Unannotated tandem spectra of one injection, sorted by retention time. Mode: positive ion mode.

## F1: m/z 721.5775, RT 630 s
Peak m/z | 397.2731 | 721.5739 | 347.2924 | 687.8447 | 344.8852 | 484.1702 | 133.8767 | 112.9348 | 60.0015 | 60.0608
I(rel) | 100 | 16 | 12 | 9 | 8 | 7 | 7 | 7 | 6 | 6

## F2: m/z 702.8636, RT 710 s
Peak m/z | 226.9514 | 158.9641 | 90.9767 | 362.9265 | 294.9372 | 260.7167 | 297.0553 | 126.9745 | 178.1408 | 54.0699 | 94.0850
I(rel) | 100 | 67 | 55 | 15 | 4 | 3 | 3 | 2 | 2 | 2 | 2

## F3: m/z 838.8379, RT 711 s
Peak m/z | 226.9516 | 90.9766 | 158.9639 | 362.9265 | 430.9074 | 235.8142 | 824.0916 | 153.0448 | 511.8373
I(rel) | 100 | 44 | 41 | 19 | 9 | 8 | 7 | 7 | 7

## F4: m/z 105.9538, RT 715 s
Peak m/z | 97.0076 | 64.9276 | 78.9973 | 99.0033 | 60.9869 | 105.9535 | 100.9989 | 99.0099
I(rel) | 100 | 78 | 15 | 9 | 7 | 1 | 1 | 1

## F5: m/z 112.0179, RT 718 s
Peak m/z | 70.9421 | 89.0020 | 88.9524 | 98.0072 | 106.9629 | 88.0043 | 71.9405 | 97.0095 | 107.0123 | 79.9966 | 89.9508 | 59.9306 | 72.9374
I(rel) | 100 | 85 | 57 | 42 | 14 | 9 | 7 | 4 | 2 | 2 | 1 | 1 | 1

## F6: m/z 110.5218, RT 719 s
Peak m/z | 87.0041 | 88.0042 | 77.9989 | 72.9373 | 97.0095 | 96.0093 | 90.9477 | 108.9583
I(rel) | 100 | 17 | 14 | 7 | 6 | 6 | 3 | 1

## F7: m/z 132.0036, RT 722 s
Peak m/z | 72.9374 | 122.0192 | 113.9637 | 90.9477 | 88.0043 | 90.9033 | 99.0033 | 62.9294 | 121.9661 | 97.0094 | 89.0020 | 108.9583 | 98.0073 | 115.9639 | 108.9138 | 73.0286 | 117.9597 | 100.0242 | 103.9554 | 126.9244 | 80.9930 | 132.0033
I(rel) | 100 | 87 | 60 | 59 | 54 | 48 | 42 | 42 | 35 | 33 | 25 | 15 | 13 | 10 | 6 | 5 | 4 | 4 | 3 | 3 | 2 | 2

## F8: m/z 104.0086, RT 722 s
Peak m/z | 97.0076 | 62.9295 | 78.9972 | 99.0032 | 60.9869 | 58.0655
I(rel) | 100 | 38 | 16 | 7 | 6 | 2

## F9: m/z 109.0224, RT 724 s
Peak m/z | 67.9352 | 87.0041 | 86.0064 | 72.9374 | 77.9989 | 90.9477 | 68.9430 | 96.0092 | 77.0014 | 85.9455 | 95.0116 | 103.9560 | 68.9353 | 51.9405 | 70.9420 | 88.9523 | 74.9978 | 106.9629
I(rel) | 100 | 71 | 56 | 10 | 7 | 6 | 6 | 6 | 5 | 5 | 5 | 3 | 2 | 2 | 2 | 2 | 1 | 1

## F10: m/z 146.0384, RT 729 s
Peak m/z | 122.0193 | 123.0231 | 123.9645 | 124.0149 | 121.9662 | 122.9707 | 97.0076 | 118.9672 | 64.9276 | 62.9294 | 142.0251 | 102.9898 | 105.9536 | 55.9348 | 93.9839 | 122.9618 | 104.9082 | 105.0114 | 106.9604
I(rel) | 100 | 76 | 66 | 46 | 29 | 23 | 19 | 15 | 14 | 8 | 6 | 5 | 5 | 5 | 4 | 4 | 4 | 4 | 3

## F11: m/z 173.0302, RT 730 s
Peak m/z | 150.0142 | 122.0192 | 132.0035 | 149.9405 | 99.0030 | 90.9033 | 131.9744 | 97.0075 | 149.9862 | 131.9299 | 128.1442 | 127.0040 | 59.0662 | 66.0069
I(rel) | 100 | 58 | 17 | 16 | 11 | 7 | 5 | 4 | 3 | 3 | 2 | 2 | 2 | 2

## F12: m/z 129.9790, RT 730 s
Peak m/z | 87.0041 | 113.9637 | 97.0077 | 88.9526 | 96.0094 | 77.9989 | 86.0064 | 120.0236 | 111.9681 | 70.9421 | 125.9611 | 106.9630 | 129.9790 | 78.9972 | 71.9295 | 107.9505 | 60.9582 | 90.9478 | 118.9676 | 84.0808 | 72.9375 | 110.0204
I(rel) | 100 | 26 | 24 | 14 | 12 | 10 | 7 | 6 | 5 | 5 | 4 | 4 | 3 | 3 | 3 | 3 | 2 | 2 | 2 | 2 | 2 | 1

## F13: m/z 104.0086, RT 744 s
Peak m/z | 97.0076 | 78.9972 | 58.0656 | 99.0032 | 62.9294 | 60.9869
I(rel) | 100 | 13 | 7 | 6 | 5 | 3

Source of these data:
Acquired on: Q Exactive
Sample: method: C18 reversed-phase, positive mode, Q Exactive DDA; run type: blank
Project: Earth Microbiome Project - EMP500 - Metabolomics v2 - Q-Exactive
